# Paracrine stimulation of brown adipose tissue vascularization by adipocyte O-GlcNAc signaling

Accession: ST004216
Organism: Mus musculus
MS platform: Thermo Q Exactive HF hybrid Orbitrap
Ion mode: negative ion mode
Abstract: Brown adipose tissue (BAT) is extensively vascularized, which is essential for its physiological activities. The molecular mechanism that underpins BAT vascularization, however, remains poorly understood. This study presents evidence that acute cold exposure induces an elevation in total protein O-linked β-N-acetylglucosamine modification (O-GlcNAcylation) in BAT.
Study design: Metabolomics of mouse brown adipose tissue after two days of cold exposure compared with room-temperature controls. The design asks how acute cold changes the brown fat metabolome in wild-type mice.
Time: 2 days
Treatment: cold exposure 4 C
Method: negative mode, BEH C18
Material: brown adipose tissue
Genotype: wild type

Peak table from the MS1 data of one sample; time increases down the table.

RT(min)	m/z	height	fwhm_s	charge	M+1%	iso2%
9.98	141.589	8.2e4	2	-	-	-
9.98	247.979	6.0e4	31	-	-	-
9.99	204.973	3.5e5	5	-	-	-
9.99	365.236	2.6e5	2	-	-	-
9.99	506.324	2.6e5	3	-	-	-
9.99	391.243	1.7e5	5	-	-	-
9.99	451.283	1.5e5	5	-	-	-
9.99	295.227	1.3e5	6	-	-	-
9.99	461.267	1.2e5	4	-	-	-
9.99	381.247	1.1e5	3	-	-	-
9.99	367.231	6.8e4	5	-	-	-
9.99	321.210	6.0e4	3	-	-	-
9.99	137.036	5.9e4	5	-	-	-
9.99	133.992	5.7e4	8	-	-	-
10.00	353.215	2.9e5	3	-	-	-
10.00	119.577	2.8e5	2	-	-	-
10.00	614.270	2.4e5	4	1	36	-
10.00	769.505	2.2e5	3	1	36	-
10.00	379.158	1.8e5	5	-	-	-
10.00	130.087	1.6e5	76	-	-	-
10.00	280.643	1.5e5	3	-	-	-
10.00	280.843	1.5e5	4	-	-	-
10.00	774.548	1.4e5	7	-	-	-
10.00	96.970	1.1e5	3	-	-	-
10.00	183.010	1.1e5	3	-	-	-
10.00	70.311	1.1e5	2	-	-	-
10.00	208.247	1.0e5	5	-	-	-
10.00	81.298	9.0e4	3	-	-	-
10.00	338.197	8.8e4	10	-	-	-
10.00	393.185	8.5e4	3	-	-	-
10.00	531.308	7.8e4	4	-	-	-
10.00	101.934	7.5e4	7	-	-	-
10.00	84.801	6.3e4	3	-	-	-
10.00	125.001	5.8e4	6	-	-	-
10.01	802.563	2.4e5	6	1	63	-
10.01	315.209	2.3e5	4	-	-	-
10.01	277.181	1.9e5	33	-	-	-
10.01	611.509	1.5e5	3	1	45	-
10.01	280.522	1.4e5	3	-	-	-
10.01	581.455	1.3e5	3	-	-	-
10.01	277.953	1.3e5	3	-	-	-
10.01	771.521	1.3e5	5	-	-	-
10.01	767.546	1.0e5	5	-	-	-
10.01	279.794	9.4e4	3	-	-	-
10.01	317.207	9.1e4	3	-	-	-
10.01	207.051	8.9e4	6	-	-	-
10.01	309.174	8.5e4	4	-	-	-
10.01	322.114	7.3e4	4	-	-	-
10.01	77.794	7.1e4	3	-	-	-
10.01	256.228	7.0e4	3	-	-	-
10.01	112.972	6.5e4	4	-	-	-
10.01	221.155	5.1e4	17	-	-	-
10.02	149.832	2.8e5	2	-	-	-
10.02	293.179	2.2e5	3	-	-	-
10.02	291.233	2.0e5	4	-	-	-
10.02	421.226	2.0e5	5	-	-	-
10.02	500.338	1.6e5	2	-	-	-
10.02	492.309	1.4e5	2	-	-	-
10.02	564.277	1.3e5	3	-	-	-
10.02	898.582	1.1e5	30	-	-	-
10.02	367.285	1.0e5	6	-	-	-
10.02	116.072	8.1e4	390	-	-	-
10.02	180.034	7.7e4	3	-	-	-
10.03	466.354	2.6e5	3	-	-	-
10.03	415.208	2.1e5	5	-	-	-
10.03	459.294	2.0e5	3	-	-	-
10.03	735.297	1.5e5	2	-	-	-
10.04	466.293	9.2e4	4	-	-	-
10.04	327.290	5.2e4	2	-	-	-
10.04	229.144	4.8e4	5	-	-	-
10.04	251.202	4.7e4	26	-	-	-
10.04	369.241	4.4e4	4	-	-	-
10.05	421.272	1.3e5	2	1	21	-
10.05	393.262	1.1e5	2	1	26	-
10.05	447.307	9.4e4	2	-	-	-
10.05	368.317	5.8e4	2	-	-	-
10.05	361.251	4.6e4	2	-	-	-
10.05	407.187	4.2e4	8	-	-	-
10.05	393.172	4.2e4	15	-	-	-
10.05	301.987	1.8e4	2	-	-	-
10.05	169.087	1.7e4	14	-	-	-
10.05	154.051	1.4e4	9	-	-	-
10.06	524.335	2.9e5	3	1	29	-
10.06	416.284	1.0e5	2	-	-	-
10.06	497.395	4.2e4	2	-	-	-
10.06	592.323	3.6e4	2	-	-	-
10.06	900.589	1.7e4	14	-	-	-
10.06	127.077	1.6e4	20	-	-	-
10.07	82.314	2.8e5	2	-	-	-
10.07	365.225	2.0e5	2	1	24	28
10.07	465.223	1.9e5	2	1	28	-
10.07	82.314	8.6e4	2	-	-	-
10.07	328.845	6.9e4	3	-	-	-
10.07	82.564	6.8e4	2	-	-	-
10.07	661.524	5.5e4	3	1	56	-
10.07	681.489	3.9e4	2	-	-	-
10.07	583.342	3.3e4	2	-	-	-
10.07	409.278	3.3e4	10	-	-	-
10.07	277.123	3.2e4	4	-	-	-
10.07	375.255	2.9e4	4	-	-	-
10.07	116.035	2.7e4	129	-	-	-
10.07	429.174	2.7e4	2	-	-	-
10.07	157.087	2.6e4	169	-	-	-
10.07	631.472	2.4e4	4	-	-	-
10.07	330.906	2.2e4	2	-	-	-
10.07	387.207	2.2e4	4	-	-	-
10.07	187.134	1.8e4	62	-	-	-
10.07	249.149	1.5e4	8	-	-	-
10.07	233.007	1.4e4	6	-	-	-
10.07	228.160	1.3e4	4	-	-	-
10.08	572.258	1.2e5	3	1	29	-
10.08	109.073	9.5e4	3	-	-	-
10.08	414.226	6.6e4	3	1	22	-
10.08	168.989	6.4e4	168	-	-	-
10.08	640.246	5.5e4	3	-	-	-
10.08	494.241	4.2e4	3	-	-	-
10.08	111.020	3.8e4	16	-	-	-
10.08	313.239	3.5e4	4	-	-	-
10.08	521.260	3.4e4	3	-	-	-
10.08	447.296	3.0e4	3	-	-	-
10.08	313.221	2.5e4	2	-	-	-
10.08	403.208	2.4e4	2	-	-	-
10.08	448.996	1.5e4	3	-	-	-
10.09	592.362	1.6e5	3	1	29	-
10.09	449.312	1.4e5	5	1	27	-
10.09	335.220	7.0e4	3	1	22	-
10.09	419.301	3.6e4	4	-	-	-
10.09	104.954	2.9e4	9	-	-	-
10.09	660.350	2.3e4	3	-	-	-
10.10	554.347	1.8e5	3	1	28	-
10.10	537.319	6.0e4	3	-	-	-
10.10	146.966	3.4e4	6	-	-	-
10.10	622.336	2.7e4	5	-	-	-
10.10	439.283	2.0e4	5	-	-	-
10.11	375.275	1.9e5	3	1	21	-
10.11	102.957	9.5e4	9	-	-	-
10.11	129.976	8.2e4	6	-	-	-
10.11	504.309	8.1e4	4	1	29	-
10.11	364.210	4.3e4	3	-	-	-
10.11	157.012	3.8e4	4	-	-	-
10.11	220.965	3.2e4	6	-	-	-
10.12	370.296	3.0e5	3	1	21	-
10.12	115.921	1.6e5	17	-	-	-
10.12	466.293	1.4e5	4	1	28	-
10.12	360.267	1.1e5	3	1	18	34
10.12	317.249	7.7e4	5	1	24	-
10.12	288.953	3.6e4	4	-	-	-
10.12	403.264	3.2e4	4	-	-	-
10.12	238.932	2.5e4	7	-	-	-
10.12	477.298	2.2e4	5	-	-	-
10.12	306.919	1.8e4	4	-	-	-
10.12	356.940	1.8e4	5	-	-	-
10.13	526.351	1.6e5	3	1	24	-
10.13	394.332	4.6e4	3	-	-	-
10.13	116.921	1.9e4	12	-	-	-
10.13	213.150	1.8e4	13	-	-	-
10.13	166.982	1.6e4	12	-	-	-
10.13	407.316	1.6e4	3	-	-	-
10.14	390.226	6.0e4	4	-	-	-
10.14	144.067	2.9e4	173	-	-	-
10.14	313.078	2.9e4	2	-	-	-
10.14	594.339	2.5e4	3	-	-	-
10.14	119.035	2.4e4	39	-	-	-
10.14	550.350	2.3e4	3	-	-	-
10.14	393.268	1.5e4	5	-	-	-
10.15	441.223	3.4e5	2	1	22	-
10.15	530.285	1.7e5	3	-	-	-
10.15	341.225	1.5e5	2	-	-	-
10.15	611.506	1.4e5	2	-	-	-
10.15	76.314	1.3e5	2	-	-	-
10.15	509.210	1.3e5	3	1	22	-
10.15	351.254	1.2e5	2	-	-	-
10.15	637.524	1.0e5	3	1	55	-
10.15	633.487	1.0e5	2	1	58	-
10.15	76.564	9.7e4	2	-	-	-
10.15	130.944	8.4e4	17	-	-	-
10.15	405.173	8.0e4	2	-	-	-
10.15	577.198	6.9e4	2	-	-	-
10.15	438.299	6.4e4	3	-	-	-
10.15	343.222	5.9e4	2	-	-	-
10.15	117.019	5.1e4	9	-	-	-
10.15	342.247	5.0e4	3	-	-	-
10.15	381.259	4.2e4	4	-	-	-
10.15	236.105	4.0e4	20	-	-	-
10.15	115.577	3.9e4	2	-	-	-
10.15	651.540	3.8e4	2	-	-	-
10.15	173.082	3.4e4	28	-	-	-
10.15	130.051	3.2e4	175	-	-	-
10.15	165.041	3.0e4	2	-	-	-
10.15	143.035	2.8e4	62	-	-	-
10.15	183.010	2.6e4	2	-	-	-
10.15	645.187	2.5e4	2	-	-	-
10.15	363.207	2.4e4	2	-	-	-
10.15	267.143	2.1e4	5	-	-	-
10.15	254.917	2.0e4	7	-	-	-
10.15	144.046	2.0e4	14	-	-	-
10.15	225.186	1.8e4	14	-	-	-
10.15	321.210	1.8e4	4	-	-	-
10.15	298.247	1.7e4	9	-	-	-
10.15	810.529	1.7e4	9	-	-	-
10.15	323.168	1.7e4	6	-	-	-
10.15	135.031	1.5e4	11	-	-	-
10.15	125.024	1.3e4	7	-	-	-
10.16	165.979	2.2e5	9	-	-	-
10.16	190.109	1.4e5	10	1	8	-
10.16	298.156	1.4e5	7	-	-	-
10.16	179.035	1.2e5	5	-	-	-
10.16	75.009	1.0e5	207	-	-	-
10.16	353.215	6.4e4	6	-	-	-
10.16	775.551	6.2e4	6	1	23	-
10.16	459.293	6.0e4	6	1	43	-
10.16	204.124	5.6e4	14	-	-	-
10.16	598.273	4.8e4	3	-	-	-
10.16	305.612	4.4e4	3	-	-	-
10.16	421.187	4.2e4	7	-	-	-
10.16	160.098	3.5e4	13	-	-	-
10.16	341.269	3.4e4	2	-	-	-
10.16	481.331	2.8e4	7	-	-	-
10.16	167.975	2.3e4	6	-	-	-
10.16	313.275	2.2e4	4	-	-	-
10.16	745.551	1.9e4	7	-	-	-
10.16	283.191	1.9e4	4	-	-	-
10.16	105.019	1.9e4	14	-	-	-
10.16	337.205	1.8e4	5	-	-	-
10.16	376.927	1.8e4	7	-	-	-
10.16	193.035	1.6e4	14	-	-	-
10.16	337.184	1.4e4	4	-	-	-
10.17	635.527	2.7e4	4	-	-	-
10.17	284.267	2.6e4	13	-	-	-
10.17	173.118	2.3e4	14	-	-	-
10.17	580.361	2.0e4	2	-	-	-
10.17	136.991	1.3e4	9	-	-	-
10.18	180.973	2.3e5	12	-	-	-
10.18	351.290	7.8e4	4	-	-	-
10.18	309.174	3.0e4	6	-	-	-
10.18	327.290	2.4e4	4	-	-	-
10.18	232.987	2.3e4	8	-	-	-
10.18	967.573	2.2e4	12	-	-	-
10.18	186.930	2.0e4	7	-	-	-
10.19	391.262	3.5e5	4	1	21	35
10.19	585.510	2.4e5	3	1	42	10
10.19	316.948	2.1e5	6	1	7	-
10.19	766.542	1.6e5	8	-	-	-
10.19	391.208	1.2e5	4	1	19	-
10.19	666.537	1.2e5	4	-	-	-
10.19	174.956	9.7e4	68	-	-	-
10.19	459.195	8.7e4	4	1	19	-
10.19	384.935	7.6e4	5	-	-	-
10.19	313.164	7.5e4	6	-	-	-
10.19	256.228	6.8e4	4	-	-	-
10.19	349.242	6.5e4	2	-	-	-
10.19	492.309	6.1e4	3	-	-	-
10.19	735.522	4.5e4	3	-	-	-
10.19	527.182	4.5e4	3	-	-	-
10.19	125.001	4.4e4	4	-	-	-
10.19	254.956	4.0e4	2	-	-	-
10.19	299.149	4.0e4	6	-	-	-
10.19	146.082	3.3e4	6	-	-	-
10.19	452.922	3.1e4	6	-	-	-
10.19	422.230	2.6e4	6	-	-	-
10.19	104.035	2.6e4	7	-	-	-
10.19	768.549	2.5e4	7	-	-	-
10.19	227.129	2.5e4	14	-	-	-
10.19	595.170	1.9e4	3	-	-	-
10.19	95.952	1.9e4	8	-	-	-
10.19	834.528	1.9e4	8	-	-	-
10.19	99.009	1.7e4	13	-	-	-
10.19	353.200	1.7e4	6	-	-	-
10.19	339.254	1.7e4	6	-	-	-
10.19	128.010	1.6e4	12	-	-	-
10.19	433.259	1.4e4	4	-	-	-
10.19	744.547	1.4e4	7	-	-	-
10.19	283.228	1.4e4	6	-	-	-
10.19	187.117	1.4e4	5	-	-	-
10.19	852.579	1.3e4	9	-	-	-
10.20	265.148	2.8e5	7	1	16	-
10.20	301.238	2.4e5	3	1	19	-
10.20	221.981	1.4e5	7	-	-	-
10.20	355.158	1.0e5	4	-	-	-
10.20	416.203	5.0e4	2	-	-	-
10.20	367.285	4.6e4	5	-	-	-
10.20	552.366	4.6e4	3	-	-	-
10.20	511.472	4.1e4	3	-	-	-
10.20	611.527	4.1e4	2	-	-	-
10.20	361.236	3.5e4	2	-	-	-
10.20	714.509	3.3e4	12	1	46	-
10.20	183.010	3.2e4	4	-	-	-
10.20	442.166	2.5e4	2	-	-	-
10.20	693.551	2.1e4	4	-	-	-
10.20	369.213	2.1e4	3	-	-	-
10.20	99.926	2.1e4	15	-	-	-
10.20	226.966	1.9e4	7	-	-	-
10.20	94.030	1.7e4	14	-	-	-
10.20	380.273	1.7e4	9	-	-	-
10.20	249.976	1.4e4	13	-	-	-
10.21	491.314	6.6e4	3	-	-	-
10.21	450.299	5.9e4	3	-	-	-
10.21	98.939	2.2e4	10	-	-	-
10.21	172.098	1.9e4	14	-	-	-
10.21	199.134	1.5e4	14	-	-	-
10.21	335.150	1.4e4	8	-	-	-
10.22	541.458	2.9e5	3	1	33	-
10.22	441.223	9.7e4	3	-	-	-
10.22	531.429	9.1e4	3	1	36	-
10.22	304.887	4.5e4	3	-	-	-
10.22	118.051	2.1e4	85	-	-	-
10.22	340.210	1.9e4	4	-	-	-
10.23	423.251	8.0e4	3	-	-	-
10.23	533.285	7.7e4	3	1	30	-
10.23	558.449	4.1e4	3	-	-	-
10.23	238.931	1.9e4	3	-	-	-
10.23	183.103	1.6e4	13	-	-	-
10.24	129.976	7.9e4	4	-	-	-
10.24	558.333	2.9e4	3	-	-	-
10.24	146.966	2.1e4	3	-	-	-
10.24	71.014	1.4e4	12	-	-	-
10.24	478.389	1.3e4	3	-	-	-
10.27	70.313	3.5e5	2	-	-	-
10.27	621.187	2.6e4	3	-	-	-
10.27	365.140	1.7e4	6	-	-	-
10.28	719.566	1.2e5	2	1	42	-
10.28	485.210	1.2e5	4	-	-	-
10.28	553.197	4.8e4	5	-	-	-
10.28	559.342	3.0e4	5	-	-	-
10.28	187.942	2.7e4	5	-	-	-
10.28	423.294	2.4e4	2	-	-	-
10.28	241.181	2.3e4	29	-	-	-
10.28	215.010	2.1e4	173	-	-	-
10.28	417.223	3.3e5	4	1	19	-
10.28	637.542	2.3e5	3	1	43	-
10.28	351.290	1.1e5	3	-	-	-
10.28	96.970	1.1e5	2	-	-	-
10.28	181.072	7.7e4	188	-	-	-
10.28	309.174	6.0e4	4	-	-	-
10.28	488.314	5.7e4	3	-	-	-
10.28	231.932	5.3e4	4	-	-	-
10.28	333.262	4.7e4	4	-	-	-
10.28	653.475	3.8e4	3	-	-	-
10.28	736.494	3.8e4	10	-	-	-
10.28	459.294	3.6e4	3	-	-	-
10.28	94.981	3.6e4	5	-	-	-
10.28	270.208	2.7e4	6	-	-	-
10.28	692.622	2.5e4	5	-	-	-
10.28	167.035	1.9e4	9	-	-	-
10.29	722.515	3.0e5	4	1	41	13
10.29	455.250	2.9e5	3	1	19	-
10.29	282.242	2.5e5	3	3	30	-
10.29	128.035	1.9e5	5	-	-	-
10.29	381.174	1.8e5	3	-	-	-
10.29	450.299	1.6e5	2	-	-	-
10.29	742.541	1.6e5	4	-	-	-
10.29	421.226	1.6e5	4	-	-	-
10.29	161.046	1.4e5	313	-	-	-
10.29	70.565	1.3e5	3	-	-	-
10.29	282.240	1.3e5	3	3	60	-
10.29	857.522	1.2e5	5	1	52	-
10.29	293.179	1.1e5	2	-	-	-
10.29	186.114	1.0e5	32	-	-	-
10.29	764.527	1.0e5	5	1	42	-
10.29	353.215	1.0e5	3	-	-	-
10.29	506.324	9.1e4	4	-	-	-
10.29	772.531	8.8e4	4	1	50	-
10.29	183.010	7.0e4	2	-	-	-
10.29	828.578	6.8e4	10	1	59	-
10.29	269.131	6.8e4	5	-	-	-
10.29	620.374	6.3e4	2	-	-	-
10.29	180.034	5.9e4	3	-	-	-
10.29	322.114	5.7e4	2	-	-	-
10.29	279.955	5.7e4	3	-	-	-
10.29	282.550	5.4e4	3	-	-	-
10.29	379.278	5.4e4	4	-	-	-
10.29	282.877	5.2e4	3	-	-	-
10.29	409.244	5.1e4	3	-	-	-
10.29	152.986	5.1e4	3	-	-	-
10.29	395.201	5.0e4	4	-	-	-
10.29	469.266	5.0e4	5	-	-	-
10.29	81.297	4.8e4	3	-	-	-
10.29	70.815	4.6e4	3	-	-	-
10.29	77.793	4.5e4	3	-	-	-
10.29	112.052	4.3e4	111	-	-	-
10.29	740.526	4.2e4	7	-	-	-
10.29	78.959	4.0e4	2	-	-	-
10.29	209.067	3.8e4	4	-	-	-
10.29	741.528	3.7e4	5	-	-	-
10.29	343.995	3.7e4	5	-	-	-
10.29	178.051	3.7e4	7	-	-	-
10.29	199.098	3.7e4	9	-	-	-
10.29	824.547	3.6e4	31	-	-	-
10.29	409.180	3.4e4	4	-	-	-
10.29	395.229	3.1e4	5	-	-	-
10.29	646.428	3.1e4	4	-	-	-
10.29	81.815	3.0e4	2	-	-	-
10.29	411.206	3.0e4	5	-	-	-
10.29	159.030	2.8e4	9	-	-	-
10.29	405.304	2.8e4	5	-	-	-
10.29	189.077	2.7e4	6	-	-	-
10.29	213.113	2.5e4	5	-	-	-
10.29	381.247	2.3e4	3	-	-	-
10.29	848.549	2.2e4	6	-	-	-
10.29	505.331	2.1e4	6	-	-	-
